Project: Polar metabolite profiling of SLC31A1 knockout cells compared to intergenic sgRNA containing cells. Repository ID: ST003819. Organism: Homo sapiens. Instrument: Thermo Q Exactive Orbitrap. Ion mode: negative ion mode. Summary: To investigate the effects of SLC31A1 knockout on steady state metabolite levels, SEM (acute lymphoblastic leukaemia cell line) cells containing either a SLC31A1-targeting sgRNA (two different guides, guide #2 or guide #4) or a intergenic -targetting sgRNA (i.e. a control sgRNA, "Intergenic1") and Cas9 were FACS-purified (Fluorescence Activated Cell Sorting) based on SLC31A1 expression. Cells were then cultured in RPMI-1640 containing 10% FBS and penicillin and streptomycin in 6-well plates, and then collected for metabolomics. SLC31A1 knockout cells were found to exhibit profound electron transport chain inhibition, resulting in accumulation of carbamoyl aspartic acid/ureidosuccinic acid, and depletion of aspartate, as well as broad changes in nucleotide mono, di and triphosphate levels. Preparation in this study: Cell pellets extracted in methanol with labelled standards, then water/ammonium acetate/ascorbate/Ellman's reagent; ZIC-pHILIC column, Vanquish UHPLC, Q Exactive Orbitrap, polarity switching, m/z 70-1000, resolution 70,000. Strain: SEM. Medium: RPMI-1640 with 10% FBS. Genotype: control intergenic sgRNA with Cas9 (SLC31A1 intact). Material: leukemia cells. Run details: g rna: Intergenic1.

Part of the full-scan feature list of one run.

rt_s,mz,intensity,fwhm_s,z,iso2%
235,153.992,4.9e6,19,-,-
235,294.960,4.8e6,34,1,-
235,291.956,3.8e6,34,-,-
236,136.004,4.2e6,37,-,-
236,153.007,2.9e6,32,-,-
238,124.994,8.2e6,24,-,-
238,123.009,6.4e6,36,1,-
239,186.957,8.3e6,39,-,-
241,142.963,9.5e6,17,-,-
241,139.989,6.2e6,7,-,-
241,824.911,3.4e6,29,1,-
243,110.991,4.5e7,24,-,-
244,145.014,7.3e6,20,-,-
244,229.959,4.2e6,89,-,-
245,822.914,1.3e7,28,1,-
246,153.992,5.9e6,10,-,-
247,139.989,1.1e7,6,-,-
248,618.957,4.1e6,33,1,-
251,153.992,5.9e6,8,-,-
252,139.989,1.5e7,5,-,-
255,87.996,3.1e6,13,-,-
256,151.981,6.1e6,22,-,-
259,153.993,7.1e6,8,-,-
260,106.996,5.5e6,32,-,-
260,138.968,2.8e6,15,-,-
260,812.923,2.7e6,19,-,-
261,257.866,3.6e6,38,-,-
261,154.995,2.9e6,42,-,-
262,140.982,1.5e7,17,-,-
262,395.007,3.1e6,10,-,-
263,395.000,6.9e6,23,-,-
264,110.991,6.6e7,22,-,-
264,124.994,1.1e7,81,-,-
266,395.178,4.3e6,28,-,-
268,87.885,1.8e7,19,-,-
268,235.977,3.5e6,64,-,-
269,257.873,8.0e6,37,-,-
270,138.991,2.9e6,15,-,-
272,87.885,2.2e7,10,-,-
272,395.173,5.3e6,33,-,-
272,164.018,3.8e6,61,-,-
276,257.993,1.7e7,65,-,-
276,123.986,3.5e6,59,-,-
277,215.995,7.2e6,55,-,-
277,261.989,2.8e6,22,-,-
278,111.994,6.4e6,55,-,-
278,228.997,4.8e6,70,-,-
278,306.971,4.1e6,30,-,-
279,257.959,4.3e6,18,-,-
279,243.990,2.7e6,57,-,-
280,350.975,1.4e8,72,-,-
280,98.743,5.9e6,42,-,-
282,228.979,9.4e6,64,-,-
282,153.992,9.0e6,21,-,-
282,134.007,4.3e6,54,-,-
282,218.990,2.8e6,52,-,-
283,122.991,4.8e7,80,-,-
284,110.991,7.4e7,15,-,-
284,138.020,3.2e7,73,1,-
284,155.993,2.2e7,68,-,-
284,175.010,8.1e6,68,-,-
284,301.011,7.9e6,71,-,-
284,112.987,4.6e6,46,-,-
284,241.974,3.3e6,40,-,-
285,140.982,2.2e7,59,1,-
285,216.979,1.4e7,70,-,-
285,256.974,6.2e6,23,-,-
285,257.955,3.1e6,10,-,-
285,88.106,2.9e6,63,-,-
285,197.977,2.7e6,18,-,-
286,231.990,3.3e7,71,-,-
286,395.173,6.0e6,10,-,-
286,106.996,5.0e6,8,-,-
286,214.995,3.7e6,64,-,-
286,259.970,3.4e6,47,-,-
286,200.013,3.0e6,62,-,-
286,233.976,2.7e6,6,-,-
287,153.993,9.8e6,39,-,-
287,203.995,8.4e6,71,-,-
287,198.002,4.9e6,32,-,-
288,352.971,1.4e7,71,-,-
288,226.009,5.7e6,34,-,-
288,212.018,3.1e6,53,-,-
290,304.978,9.6e6,68,-,-
290,247.977,3.0e6,25,-,-
290,228.008,2.8e6,48,-,-
291,172.023,1.2e7,67,-,-
291,189.992,6.7e6,65,-,-
291,258.098,3.7e6,25,-,-
291,176.984,3.0e6,50,-,-
291,395.185,2.5e6,8,-,-
292,275.979,5.8e7,72,-,-
292,196.979,2.0e7,67,-,-
292,244.973,1.1e7,70,-,-
292,234.969,4.4e6,68,-,-
292,234.985,4.2e6,56,-,-
292,94.996,4.1e6,48,-,-
292,189.979,2.6e6,63,-,-
294,87.885,2.6e7,17,-,-
294,242.982,2.2e7,69,1,-
294,152.984,3.0e6,64,-,-
295,257.970,2.1e7,71,-,-
295,204.979,1.1e7,67,1,-
295,106.996,7.5e6,16,-,-
295,174.984,5.9e6,21,-,-
295,154.996,5.8e6,16,-,-
295,177.979,4.8e6,39,-,-
295,214.987,4.8e6,68,-,-
295,139.985,4.2e6,31,-,-
295,188.984,4.1e6,61,-,-
297,138.986,4.4e8,72,1,1
297,260.980,3.7e7,71,-,-
297,174.002,4.6e6,48,-,-
297,201.021,4.6e6,64,-,-
297,184.023,4.2e6,37,-,-
297,147.015,3.3e6,29,-,-
298,233.981,2.8e7,71,-,-
298,135.986,8.1e6,106,-,-
298,261.974,6.0e6,33,-,-
298,178.987,2.8e6,17,-,-
299,169.992,1.3e8,73,-,-
299,303.974,5.9e7,70,-,-
299,123.994,4.3e6,62,-,-
299,307.000,4.2e6,53,-,-
300,257.981,3.2e9,73,1,10
300,152.989,1.6e8,84,-,-
300,110.991,7.8e7,3,-,-
300,273.976,6.5e7,71,-,-
300,232.974,3.7e7,71,-,-
300,201.992,1.1e7,70,-,-
300,154.985,8.8e6,79,-,-
300,394.754,6.6e6,54,-,-
300,185.969,6.4e6,45,-,-
300,305.970,6.2e6,68,-,-
300,277.996,5.2e6,28,-,-
300,168.046,3.8e6,54,-,-
300,173.007,2.9e6,63,-,-
300,155.976,2.9e6,31,-,-
301,168.984,1.8e7,89,-,-
301,275.972,7.0e6,69,-,-
301,226.009,5.3e6,7,-,-
301,215.987,3.0e6,21,-,-
301,198.014,2.9e6,28,-,-
302,229.987,2.4e8,72,-,-
302,205.987,3.3e7,70,-,-
302,261.981,2.4e7,72,-,-
302,394.944,1.7e7,31,-,-
302,82.996,4.1e6,25,-,-
303,213.992,2.1e7,70,-,-
303,153.992,1.1e7,59,-,-
303,170.995,1.0e7,70,-,-
303,154.963,6.8e6,15,-,-
303,138.991,3.4e6,8,-,-
303,197.481,3.0e6,25,-,-
305,110.991,7.1e7,24,-,-
305,351.979,2.1e7,72,-,-
305,217.987,1.7e7,70,-,-
305,171.988,6.9e6,68,-,-
305,138.980,3.3e6,67,-,-
306,199.010,2.2e7,70,-,-
306,151.981,1.1e7,57,-,-
306,398.967,6.6e6,41,-,-
306,206.990,5.0e6,32,-,-
306,795.941,4.4e6,44,-,-
306,225.997,3.9e6,38,-,-
307,200.018,2.8e7,70,-,-
307,257.996,2.3e7,72,-,-
307,227.005,2.1e7,72,-,-
307,212.984,9.2e6,62,-,-
307,258.090,8.6e6,54,-,-
307,257.963,8.3e6,72,-,-
307,395.172,6.8e6,29,-,-
307,395.007,4.6e6,25,-,-
308,197.987,1.4e8,75,-,-
308,155.000,3.5e7,67,1,-
308,261.996,1.0e7,36,-,-
308,201.002,7.1e6,55,-,-
308,107.991,6.5e6,88,-,-
308,307.004,6.1e6,68,-,-
309,87.885,3.1e7,8,-,-
309,309.985,1.1e7,64,-,-
309,306.971,6.9e6,29,-,-
309,395.179,6.7e6,16,-,-
309,106.996,5.8e6,8,-,-
309,257.866,5.6e6,5,-,-
309,394.747,5.3e6,6,-,-
309,246.985,3.2e6,54,-,-
309,169.988,2.7e6,10,-,-
310,394.986,1.6e7,54,-,-
310,230.982,1.1e7,69,-,-
310,199.982,8.2e6,63,1,-
310,171.015,7.4e6,64,-,-
310,232.993,4.9e6,56,-,-
310,202.987,4.2e6,31,-,-
310,232.986,4.1e6,22,-,-
310,352.981,3.8e6,39,-,-
311,198.990,1.2e7,75,-,-
311,398.956,6.4e6,63,-,-
311,394.761,6.2e6,22,-,-
313,230.990,3.0e7,70,-,-
